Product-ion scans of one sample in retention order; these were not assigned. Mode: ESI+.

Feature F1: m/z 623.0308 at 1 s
248.0004 <12>
248.9812 <13>
289.9416 <12>
290.0031 <13>
311.9430 <18>
384.3715 <13>
393.9722 <27>
413.9807 <19>
415.9639 <14>
416.9609 <25>
455.9858 <31>
475.9996 <20>
477.9855 <31>
478.9892 <13>
540.0046 <100>
541.0160 <25>
558.0133 <38>
623.0300 <80>

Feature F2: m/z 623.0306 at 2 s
100.9932 <11>
125.9903 <11>
245.9403 <11>
309.9447 <11>
332.9337 <11>
332.9595 <12>
351.9587 <24>
371.9639 <12>
393.9717 <19>
394.9724 <11>
413.9802 <24>
415.9783 <18>
455.9935 <21>
475.9950 <15>
477.9908 <20>
540.0057 <65>
558.0200 <16>
623.0289 <100>

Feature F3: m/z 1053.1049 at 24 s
58.9206 <6>
132.1064 <12>
142.0533 <5>
147.1103 <7>
220.0415 <7>
392.9695 <7>
922.0071 <100>
922.1158 <5>
922.1854 <6>
923.0069 <24>
924.0186 <8>

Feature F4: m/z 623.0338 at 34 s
127.9886 <16>
232.9594 <17>
291.9328 <20>
329.9600 <21>
349.9647 <15>
355.0103 <16>
365.1100 <14>
382.1809 <14>
393.9711 <24>
455.9877 <29>
475.9991 <27>
476.9949 <18>
477.9879 <38>
540.0032 <64>
540.9987 <17>
558.0175 <46>
578.9273 <16>
623.0330 <100>

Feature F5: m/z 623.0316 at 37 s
186.9623 <29>
188.1008 <15>
210.0418 <16>
291.9358 <19>
331.9585 <33>
356.0806 <15>
393.9689 <34>
395.9664 <16>
413.9768 <15>
415.9747 <17>
455.9861 <24>
475.9909 <48>
477.9898 <33>
482.2401 <18>
540.0077 <100>
541.0053 <27>
558.0143 <58>
623.0282 <82>

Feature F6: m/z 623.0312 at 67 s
125.9948 <37>
167.9670 <19>
245.9475 <20>
265.9962 <19>
269.9368 <29>
287.9621 <22>
291.9353 <23>
394.9681 <23>
413.9756 <27>
415.9731 <29>
455.9880 <24>
475.9918 <28>
477.9901 <51>
540.0051 <87>
541.0086 <24>
558.0193 <47>
602.0186 <38>
623.0331 <100>

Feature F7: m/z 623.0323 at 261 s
169.0196 <13>
228.9669 <13>
230.9698 <12>
279.0987 <12>
310.0214 <12>
316.1202 <13>
351.9574 <26>
393.9657 <18>
413.9738 <12>
415.9655 <31>
421.2898 <12>
455.9838 <18>
475.9893 <16>
477.9904 <17>
540.0042 <54>
540.9985 <13>
558.0186 <20>
623.0316 <100>

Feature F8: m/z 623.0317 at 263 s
120.0816 <12>
125.9859 <13>
227.9890 <12>
260.1637 <14>
267.7140 <13>
268.9188 <21>
272.1064 <12>
351.9622 <12>
395.9700 <12>
415.9762 <20>
442.5312 <15>
455.9927 <24>
476.9848 <12>
477.9870 <17>
540.0070 <100>
541.1135 <12>
558.0192 <15>
623.0312 <97>

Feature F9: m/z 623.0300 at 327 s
285.9550 <20>
289.9476 <25>
290.9346 <22>
331.9514 <35>
333.9483 <18>
351.9640 <21>
354.9423 <22>
373.9652 <19>
393.9677 <25>
416.9601 <22>
420.9599 <18>
475.9969 <25>
477.9941 <67>
540.0056 <100>
541.0090 <28>
558.0193 <48>
559.0246 <20>
623.0344 <81>

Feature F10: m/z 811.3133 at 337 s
115.0363 <4>
151.0127 <4>
175.0633 <4>
185.0868 <5>
214.0828 <4>
308.9377 <3>
409.1596 <10>
410.1694 <10>
424.8556 <5>
425.1371 <100>
425.2244 <4>
426.1352 <26>
427.1335 <14>
428.1348 <5>
428.7775 <4>
454.7877 <4>
455.5511 <4>
485.1605 <4>

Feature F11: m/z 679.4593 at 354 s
167.0150 <13>
172.9915 <12>
176.8747 <10>
252.8286 <13>
264.2610 <8>
352.7048 <13>
358.1237 <11>
366.7329 <13>
371.1007 <11>
388.9913 <8>
392.8626 <8>
398.7592 <12>
410.1725 <9>
551.0602 <15>
623.2036 <9>
627.3541 <9>
644.5884 <9>
679.4605 <100>

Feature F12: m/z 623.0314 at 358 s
105.9856 <12>
168.0017 <11>
264.2612 <10>
267.9449 <9>
285.9449 <11>
290.0199 <10>
360.8640 <10>
392.9733 <9>
393.9671 <22>
411.9865 <12>
413.9774 <12>
415.9736 <16>
433.9753 <10>
475.9927 <34>
477.9920 <34>
478.9713 <13>
540.0063 <100>
623.0325 <71>

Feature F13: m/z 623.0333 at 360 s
130.0839 <16>
167.0125 <17>
184.0721 <15>
186.9629 <20>
191.9632 <15>
376.9329 <17>
413.9726 <20>
415.9732 <17>
457.0031 <20>
457.8875 <15>
478.9955 <20>
540.0045 <67>
540.0754 <22>
540.9917 <32>
558.0212 <40>
559.0267 <24>
589.2987 <16>
623.0328 <100>

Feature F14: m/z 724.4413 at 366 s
151.0054 <4>
185.0814 <4>
199.1697 <3>
307.2664 <3>
311.3533 <3>
355.7994 <3>
437.1948 <100>
437.2836 <5>
438.1969 <21>
439.1967 <10>
494.9869 <3>
537.8559 <3>

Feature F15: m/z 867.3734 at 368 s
184.0698 <5>
190.2196 <4>
247.0559 <4>
352.6831 <4>
390.7108 <4>
425.2899 <4>
437.1928 <10>
438.1944 <10>
452.4717 <4>
453.1668 <100>
453.6903 <4>
454.1741 <26>
455.1708 <12>
455.2286 <6>
457.2114 <6>
524.2463 <4>
654.7425 <4>
667.8336 <4>

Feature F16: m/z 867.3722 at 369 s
227.1821 <5>
247.0369 <6>
423.0502 <6>
424.8060 <8>
437.1922 <21>
453.1677 <100>
454.1722 <21>
455.0459 <5>
455.1723 <11>
482.2833 <6>
522.0181 <7>
550.9064 <7>
605.5474 <9>
607.5721 <6>
683.0421 <6>
740.9785 <8>
814.3296 <6>
849.0042 <8>

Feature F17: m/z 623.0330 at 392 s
151.1198 <23>
194.0795 <28>
201.1462 <26>
210.9498 <22>
248.9743 <22>
302.1787 <35>
323.1577 <29>
331.9560 <24>
347.9717 <25>
377.1019 <24>
455.9818 <28>
475.9934 <50>
477.9909 <31>
540.0068 <43>
540.0526 <31>
558.0138 <69>
621.4233 <29>
623.0302 <100>

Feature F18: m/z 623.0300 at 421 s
77.0379 <24>
125.9979 <17>
178.9322 <18>
264.2676 <20>
274.9286 <28>
333.9408 <17>
396.3932 <17>
415.9737 <20>
438.2094 <17>
455.9871 <28>
475.9947 <31>
477.9855 <25>
499.3569 <19>
540.0101 <100>
541.0075 <38>
548.2457 <17>
620.3195 <19>
623.0333 <90>

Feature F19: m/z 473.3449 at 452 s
123.0888 <8>
133.0870 <10>
149.1329 <7>
156.0645 <7>
161.0580 <9>
171.0625 <8>
172.9552 <10>
191.1695 <8>
196.9960 <10>
242.2802 <14>
263.1478 <8>
267.9809 <8>
275.0459 <10>
283.1788 <9>
288.8636 <9>
327.2332 <7>
438.3638 <8>
473.3451 <100>

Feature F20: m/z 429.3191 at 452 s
132.1142 <14>
136.0733 <12>
202.1037 <10>
222.9953 <10>
248.1320 <10>
268.2738 <11>
284.1028 <10>
297.0460 <12>
309.2779 <15>
311.2903 <12>
324.3251 <68>
325.3359 <14>
330.2065 <10>
356.2009 <11>
357.2371 <13>
371.2431 <11>
427.2069 <12>
429.3186 <100>

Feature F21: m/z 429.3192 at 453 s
93.0724 <9>
102.0890 <10>
133.0114 <9>
155.0926 <8>
166.1558 <8>
171.1249 <10>
189.1193 <8>
210.0910 <7>
270.9635 <8>
271.2057 <9>
278.3194 <7>
309.2806 <8>
310.3022 <11>
324.3285 <23>
325.3313 <14>
339.2036 <8>
353.2172 <7>
429.3179 <100>

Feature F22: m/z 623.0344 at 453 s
87.0442 <14>
152.0675 <15>
232.9291 <14>
264.9406 <14>
266.9667 <14>
289.9391 <14>
309.9556 <20>
328.0681 <13>
415.9721 <29>
455.9901 <32>
475.9927 <21>
540.0082 <80>
558.0253 <23>
599.3890 <15>
604.6077 <14>
620.3746 <16>
620.4390 <19>
623.0297 <100>

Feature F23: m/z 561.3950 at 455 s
202.1035 <8>
217.9891 <8>
226.9426 <7>
233.2050 <8>
265.1118 <8>
307.1932 <11>
337.2328 <7>
337.2766 <8>
342.0980 <8>
361.0681 <8>
374.2324 <9>
386.1896 <8>
428.9915 <7>
430.8752 <7>
471.2031 <9>
476.2869 <8>
559.0786 <8>
561.4003 <100>

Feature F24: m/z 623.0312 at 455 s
166.1198 <17>
264.2700 <16>
292.9235 <20>
332.9500 <16>
360.2791 <17>
373.9717 <17>
393.9619 <28>
413.9743 <16>
414.9777 <22>
455.9917 <16>
475.9986 <27>
477.9902 <27>
478.9872 <17>
538.0151 <20>
540.0081 <69>
540.0940 <17>
558.0139 <22>
623.0319 <100>

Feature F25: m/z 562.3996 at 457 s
136.0522 <23>
178.0664 <30>
181.0764 <32>
207.0247 <24>
253.1480 <26>
267.0961 <35>
286.3113 <21>
287.9382 <29>
293.1745 <100>
294.1742 <27>
321.2444 <21>
336.1092 <34>
357.2253 <26>
362.2851 <21>
364.8857 <22>
393.1575 <20>
477.2936 <21>
562.4009 <50>

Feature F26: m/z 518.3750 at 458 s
163.1102 <19>
200.9070 <16>
209.1380 <22>
215.0697 <13>
217.1884 <15>
249.1629 <20>
264.2740 <17>
281.2415 <19>
293.1766 <18>
336.2768 <14>
343.9385 <14>
371.1621 <14>
388.1215 <18>
403.3412 <18>
436.6543 <18>
492.1909 <15>
515.0609 <13>
518.3727 <100>

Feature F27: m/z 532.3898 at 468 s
79.0662 <45>
89.0622 <34>
99.0804 <33>
111.1194 <30>
117.0926 <34>
133.0821 <28>
142.9471 <41>
158.9255 <28>
178.1299 <33>
219.0819 <30>
285.1753 <34>
304.8351 <28>
312.2478 <33>
321.2419 <37>
366.2038 <29>
439.1456 <33>
498.3396 <32>
532.3940 <100>

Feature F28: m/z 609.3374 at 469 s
86.1043 <10>
127.8667 <12>
184.0732 <20>
196.1342 <11>
205.1951 <12>
207.1073 <12>
227.0739 <11>
227.1188 <15>
242.2733 <11>
266.9917 <9>
291.0663 <10>
376.2415 <11>
384.1952 <12>
467.3710 <21>
480.1895 <11>
517.6845 <10>
607.3851 <10>
609.3362 <100>

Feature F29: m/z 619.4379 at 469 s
114.9934 <16>
184.0796 <16>
186.9598 <16>
215.0986 <17>
227.9914 <16>
246.9147 <16>
285.2758 <15>
290.9205 <16>
313.2529 <19>
352.9359 <17>
353.9586 <19>
367.1970 <17>
373.9778 <16>
455.9836 <30>
470.4903 <15>
477.9879 <18>
539.9987 <62>
619.4360 <100>

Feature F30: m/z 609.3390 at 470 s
164.9275 <11>
165.9299 <8>
178.1351 <9>
184.0737 <10>
202.1116 <8>
203.1274 <10>
206.0560 <12>
263.1664 <8>
285.1282 <10>
345.2222 <8>
376.2455 <12>
419.3129 <11>
468.3758 <10>
471.6770 <11>
527.2992 <8>
547.3702 <9>
607.3069 <13>
609.3421 <100>

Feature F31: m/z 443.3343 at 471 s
102.0920 <10>
123.1194 <7>
138.1375 <8>
140.0623 <7>
172.1322 <7>
176.8190 <7>
199.9892 <8>
209.1090 <7>
243.1994 <7>
249.0622 <8>
265.0951 <7>
266.9269 <8>
340.3164 <8>
341.3218 <13>
343.3227 <8>
351.1755 <8>
440.4210 <8>
443.3344 <100>

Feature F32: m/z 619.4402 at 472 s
150.9955 <14>
184.0765 <18>
240.7260 <19>
280.0660 <15>
306.1730 <14>
331.9493 <16>
351.2542 <18>
390.7301 <15>
395.9708 <25>
412.9875 <17>
415.9722 <15>
455.9858 <24>
473.8516 <16>
477.9914 <48>
499.7209 <14>
540.0082 <27>
563.9722 <15>
619.4392 <100>

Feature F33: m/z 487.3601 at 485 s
83.0551 <7>
119.0857 <5>
134.0170 <4>
149.0572 <5>
170.9866 <4>
199.0794 <5>
209.1205 <4>
218.2294 <6>
293.7176 <5>
313.2038 <5>
345.2554 <5>
353.3020 <4>
403.2408 <5>
405.7355 <5>
429.2789 <5>
430.2102 <6>
485.2996 <4>
487.3595 <100>

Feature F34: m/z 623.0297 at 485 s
113.9640 <19>
115.9354 <20>
129.0609 <25>
184.0790 <19>
232.9769 <17>
264.2683 <18>
283.2683 <18>
291.9394 <19>
415.9768 <55>
455.9782 <36>
457.9801 <18>
478.0358 <17>
540.0035 <100>
558.0240 <48>
559.0235 <18>
569.7312 <20>
620.4573 <19>
623.0269 <100>

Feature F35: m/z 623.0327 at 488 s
125.9945 <16>
169.1978 <19>
258.2973 <16>
264.2724 <30>
270.3141 <22>
271.0117 <17>
310.2872 <17>
334.9181 <16>
371.9817 <16>
373.9626 <24>
396.9428 <17>
415.9692 <26>
417.2517 <18>
540.0083 <66>
558.0196 <20>
619.4473 <18>
621.4179 <28>
623.0298 <100>

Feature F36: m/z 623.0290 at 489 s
68.0191 <18>
104.1051 <18>
145.0056 <26>
207.9725 <18>
211.2158 <19>
234.9779 <20>
239.1771 <18>
264.2653 <37>
289.9419 <33>
291.9423 <22>
351.9325 <20>
393.9744 <22>
413.9777 <26>
455.9883 <25>
477.9962 <28>
540.0076 <64>
558.0172 <23>
623.0281 <100>

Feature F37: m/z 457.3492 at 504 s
129.0746 <11>
132.0889 <17>
171.0622 <10>
179.9840 <8>
184.0847 <8>
189.0342 <14>
189.1244 <14>
202.1062 <13>
235.1303 <13>
252.2696 <12>
282.3160 <11>
303.1233 <12>
354.2254 <9>
363.0915 <10>
439.3293 <10>
440.3424 <9>
454.5119 <14>
457.3527 <100>

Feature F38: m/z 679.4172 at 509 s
178.8788 <5>
184.0746 <5>
226.0627 <4>
265.1729 <5>
267.1424 <6>
268.1267 <9>
269.1726 <4>
278.3121 <5>
349.2673 <7>
351.2465 <4>
351.2837 <4>
378.1799 <4>
383.1364 <5>
552.3222 <7>
607.3754 <6>
607.3932 <6>
608.3859 <4>
679.4197 <100>

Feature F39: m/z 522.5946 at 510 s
73.0670 <10>
123.0400 <12>
150.1002 <10>
170.9737 <11>
184.0751 <20>
191.0344 <13>
198.1103 <12>
226.1614 <10>
293.1151 <10>
323.1209 <10>
370.2815 <11>
386.2750 <11>
421.2855 <12>
441.3604 <10>
465.3480 <11>
488.5326 <11>
520.5942 <10>
522.5984 <100>

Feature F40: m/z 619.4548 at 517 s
108.0854 <100>
115.0789 <66>
117.0899 <86>
175.1297 <63>
176.1380 <71>
184.0767 <67>
189.9565 <57>
225.1286 <61>
292.1974 <68>
350.2419 <57>
415.1113 <60>
517.0844 <57>
519.2563 <58>
540.0233 <58>
544.0140 <58>
586.3734 <61>
616.5082 <69>
616.5948 <69>

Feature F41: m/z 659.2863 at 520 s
95.0870 <12>
146.9775 <11>
161.0806 <11>
164.9227 <11>
247.2337 <14>
267.1273 <12>
323.1848 <10>
350.3158 <13>
356.0726 <10>
407.1024 <10>
471.1205 <15>
535.3455 <12>
551.3292 <14>
582.2460 <10>
584.2374 <12>
625.3739 <11>
657.4658 <12>
659.2877 <100>

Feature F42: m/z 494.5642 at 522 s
99.0786 <9>
169.0457 <7>
184.0741 <10>
215.9454 <7>
216.1032 <9>
234.1136 <10>
242.2848 <8>
254.2945 <10>
270.3158 <8>
377.2380 <10>
381.2757 <8>
382.7910 <10>
419.2284 <10>
435.3349 <9>
437.2532 <7>
492.2885 <8>
492.3238 <8>
494.5651 <100>

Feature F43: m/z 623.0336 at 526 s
249.8942 <30>
264.2699 <88>
282.2755 <36>
335.2286 <29>
341.2962 <29>
393.9724 <42>
415.9710 <32>
455.9866 <40>
477.9886 <39>
478.9533 <33>
490.3442 <29>
496.0016 <33>
540.0105 <100>
540.0676 <42>
541.0403 <37>
594.0942 <33>
621.3564 <44>
623.0287 <51>

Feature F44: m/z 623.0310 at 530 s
104.1112 <29>
196.0677 <34>
227.1312 <32>
248.0065 <31>
257.0659 <37>
271.0808 <31>
285.9482 <41>
331.9543 <39>
349.9590 <45>
391.9768 <32>
393.9757 <32>
394.3417 <31>
455.9826 <49>
538.1090 <37>
540.0058 <76>
540.1214 <31>
558.0223 <62>
623.0341 <100>

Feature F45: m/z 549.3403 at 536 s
84.0820 <9>
123.0821 <10>
161.0629 <14>
189.0534 <9>
207.0763 <14>
225.0758 <23>
247.0506 <9>
262.1520 <8>
265.0696 <11>
325.0987 <12>
377.1984 <25>
378.1969 <12>
434.2495 <15>
437.2177 <27>
489.3155 <48>
490.3207 <13>
546.3739 <16>
549.3424 <100>

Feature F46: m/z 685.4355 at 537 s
184.0696 <9>
197.0767 <12>
206.1533 <10>
251.1500 <9>
255.0906 <12>
264.0931 <11>
316.2794 <8>
319.1672 <9>
336.1863 <15>
355.2819 <12>
363.3075 <10>
383.3236 <9>
387.8398 <9>
497.2593 <11>
547.4594 <8>
552.3726 <9>
682.3204 <14>
685.4363 <100>

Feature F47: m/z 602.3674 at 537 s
117.0900 <15>
119.0924 <16>
133.1671 <15>
177.1286 <27>
219.1440 <18>
228.1368 <15>
246.1467 <29>
264.2644 <19>
274.1435 <22>
292.1524 <32>
293.1549 <17>
325.1182 <17>
349.2231 <15>
430.2240 <25>
490.2350 <35>
491.2509 <28>
542.3438 <29>
602.3672 <100>

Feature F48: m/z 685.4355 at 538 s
117.0920 <13>
146.9774 <14>
184.0737 <30>
201.1576 <17>
238.8266 <15>
261.9104 <14>
297.1653 <12>
311.2475 <14>
320.1406 <14>
327.3007 <13>
463.3005 <12>
465.7383 <12>
482.3484 <14>
495.2647 <18>
500.3473 <16>
551.4006 <13>
666.4976 <14>
685.4325 <100>

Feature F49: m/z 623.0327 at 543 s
78.0865 <36>
80.9491 <36>
165.0681 <42>
251.1402 <38>
252.2773 <39>
260.1311 <37>
264.2667 <74>
290.9308 <37>
295.1127 <36>
298.2078 <45>
334.9109 <44>
353.9637 <37>
421.2524 <46>
455.9853 <47>
477.9846 <76>
540.0034 <64>
620.5956 <44>
623.0274 <100>

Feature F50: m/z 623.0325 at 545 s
136.0661 <24>
180.9746 <20>
218.1091 <20>
229.9257 <19>
252.2671 <24>
264.2697 <39>
286.9034 <19>
289.9485 <23>
329.1843 <23>
339.1735 <19>
340.1810 <30>
413.9760 <22>
415.9711 <46>
416.9637 <21>
477.9892 <24>
540.0076 <100>
621.4163 <22>
623.0270 <49>

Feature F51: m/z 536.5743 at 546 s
127.0141 <10>
131.1014 <10>
133.0868 <13>
138.0652 <11>
145.0630 <14>
184.0724 <12>
242.9857 <12>
247.2525 <12>
264.2674 <11>
280.2988 <11>
282.2789 <28>
283.2789 <13>
300.3091 <12>
309.2798 <11>
327.2181 <12>
419.1463 <10>
478.3362 <11>
536.5770 <100>

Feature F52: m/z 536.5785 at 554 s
103.0350 <15>
105.0707 <15>
183.0639 <17>
195.0947 <14>
218.1181 <16>
230.1217 <15>
236.1327 <15>
250.1554 <15>
252.1495 <15>
282.2790 <77>
283.2867 <23>
284.3302 <15>
365.2004 <14>
423.1908 <16>
477.3136 <14>
533.3804 <23>
534.3804 <26>
536.5788 <100>

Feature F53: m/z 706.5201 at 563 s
117.0884 <8>
157.1265 <8>
171.1142 <7>
175.1323 <19>
184.0742 <100>
185.0763 <7>
188.1007 <7>
233.1793 <15>
353.1942 <7>
491.3975 <7>
563.5424 <17>
564.5107 <10>
566.4866 <7>
605.5477 <7>
606.5435 <7>
607.3842 <7>
703.5777 <11>
706.5299 <8>

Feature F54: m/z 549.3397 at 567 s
95.0870 <28>
133.0674 <28>
161.0577 <18>
167.0689 <32>
179.0687 <22>
183.0652 <24>
183.1015 <17>
185.0823 <34>
207.0682 <38>
225.0777 <34>
264.2677 <32>
379.2075 <28>
435.2470 <23>
437.2167 <20>
439.2333 <21>
489.3176 <27>
491.3304 <17>
549.3394 <100>

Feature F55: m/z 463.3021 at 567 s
107.0853 <27>
113.0684 <25>
156.9818 <28>
161.0577 <22>
163.0390 <33>
167.1074 <37>
199.0403 <24>
214.1610 <24>
214.2483 <27>
242.3046 <28>
268.0682 <29>
286.8765 <22>
311.2932 <22>
318.1804 <22>
351.1891 <38>
411.2117 <29>
457.2066 <22>
463.3033 <100>

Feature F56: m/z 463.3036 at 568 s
80.9527 <14>
100.0742 <13>
111.0460 <12>
122.0607 <11>
141.0592 <12>
144.0854 <14>
184.0791 <12>
186.9490 <10>
225.0953 <14>
245.2372 <10>
295.0820 <11>
296.2920 <12>
338.1966 <11>
351.1752 <48>
371.3455 <11>
450.2453 <11>
460.3358 <11>
463.3024 <100>

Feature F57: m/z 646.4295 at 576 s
99.0805 <12>
150.0954 <12>
203.0936 <12>
234.1456 <14>
256.1323 <13>
258.1505 <12>
264.2684 <38>
280.1559 <23>
302.1387 <17>
320.1476 <25>
472.2763 <29>
474.2799 <13>
584.3942 <30>
585.3893 <18>
586.4044 <30>
587.4060 <14>
644.4106 <86>
646.4296 <100>

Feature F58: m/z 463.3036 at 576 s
146.0920 <58>
182.0540 <52>
205.1014 <57>
216.1233 <52>
242.2890 <58>
286.2607 <60>
320.3364 <50>
323.2354 <52>
327.3080 <50>
332.1992 <70>
352.1860 <53>
382.3704 <55>
405.3156 <61>
412.9267 <77>
424.2898 <75>
448.3832 <54>
461.3840 <54>
463.3022 <100>

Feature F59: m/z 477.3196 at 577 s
113.0958 <12>
124.1141 <11>
126.0661 <10>
150.0785 <12>
153.0558 <18>
154.0544 <11>
170.1535 <12>
178.1009 <14>
193.0483 <22>
232.1103 <12>
243.0820 <10>
365.1913 <23>
365.2576 <17>
366.1956 <15>
403.1657 <16>
417.2889 <11>
432.0146 <10>
477.3191 <100>

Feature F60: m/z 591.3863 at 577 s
98.9816 <6>
137.1349 <7>
154.0963 <7>
177.1234 <6>
184.0740 <7>
310.3109 <15>
319.2347 <6>
327.3911 <7>
328.3485 <12>
479.2656 <49>
480.2729 <7>
517.3123 <6>
559.4356 <6>
566.7138 <8>
581.5599 <9>
588.3966 <6>
589.5540 <8>
591.3870 <100>

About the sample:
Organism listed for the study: Homo sapiens
Acquired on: maXis
Preparation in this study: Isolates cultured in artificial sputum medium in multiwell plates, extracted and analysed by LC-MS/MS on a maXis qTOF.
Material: culture
Medium: artificial sputum medium
Data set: CF Strains ASM Media
Accession: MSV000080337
